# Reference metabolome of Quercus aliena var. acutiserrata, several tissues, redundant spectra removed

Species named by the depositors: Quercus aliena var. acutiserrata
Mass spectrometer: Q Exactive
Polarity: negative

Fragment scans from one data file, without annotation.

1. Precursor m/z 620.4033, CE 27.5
m/z: 61.9883, 78.9592, 152.9963, 162.8396, 209.1182, 255.2330, 256.2363
Relative: 999, 243, 134, 58, 41, 114, 117

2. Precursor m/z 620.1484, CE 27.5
m/z: 61.9884, 107.0139, 123.0091, 125.0246, 139.0038, 151.0041, 165.0195, 168.0065, 169.0144, 179.0348, 180.0429, 183.0300, 195.0663, 225.0405, 285.0613, 313.0563, 509.1300, 539.1399, 557.1517, 558.1547
Relative: 75, 44, 106, 252, 40, 57, 70, 72, 415, 41, 74, 76, 64, 62, 65, 144, 217, 45, 999, 124

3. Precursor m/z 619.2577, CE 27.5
m/z: 78.9591, 96.9698, 152.9961, 209.1185, 227.1288, 255.2329, 256.2359, 363.1213, 391.2258, 409.2358, 416.1641, 459.1826, 460.1861, 473.1982, 474.2053, 518.1956, 519.1996, 532.2106, 533.2188, 534.2217, 587.2295, 619.2575
Relative: 916, 83, 559, 278, 53, 778, 56, 122, 198, 112, 121, 999, 200, 159, 78, 477, 90, 88, 892, 170, 60, 898

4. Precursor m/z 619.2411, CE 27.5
m/z: 61.9883, 137.0246, 150.0324, 151.0403, 165.0558, 180.0430, 181.0508, 182.0584, 183.0619, 195.0663, 197.0819, 198.0853, 209.0820, 225.0768, 619.2360
Relative: 105, 223, 142, 65, 130, 54, 44, 962, 54, 157, 999, 60, 47, 105, 40

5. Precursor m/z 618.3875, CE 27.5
m/z: 61.9883
Relative: 999

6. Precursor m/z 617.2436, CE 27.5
m/z: 99.9260, 100.9339, 115.9209, 116.9287, 555.2426, 581.2219, 599.2348, 617.2433
Relative: 210, 33, 536, 293, 64, 70, 24, 999

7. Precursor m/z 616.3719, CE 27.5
m/z: 61.9883, 553.3743
Relative: 999, 61

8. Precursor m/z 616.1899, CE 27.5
m/z: 59.0138, 61.9883, 71.0138, 96.9602, 123.0089, 125.0246, 151.0040, 169.0144, 211.0247, 271.0459, 300.9989, 553.1920, 554.1970
Relative: 50, 199, 46, 122, 125, 225, 84, 286, 83, 118, 44, 999, 189

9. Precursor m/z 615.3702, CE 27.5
m/z: 119.0504, 120.0537, 145.0297, 163.0402, 164.0437, 615.3699
Relative: 999, 42, 78, 801, 45, 539

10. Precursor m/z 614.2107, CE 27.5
m/z: 61.9883, 88.9882
Relative: 999, 69

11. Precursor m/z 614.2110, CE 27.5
m/z: 61.9883
Relative: 999

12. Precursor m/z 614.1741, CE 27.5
m/z: 61.9883
Relative: 999
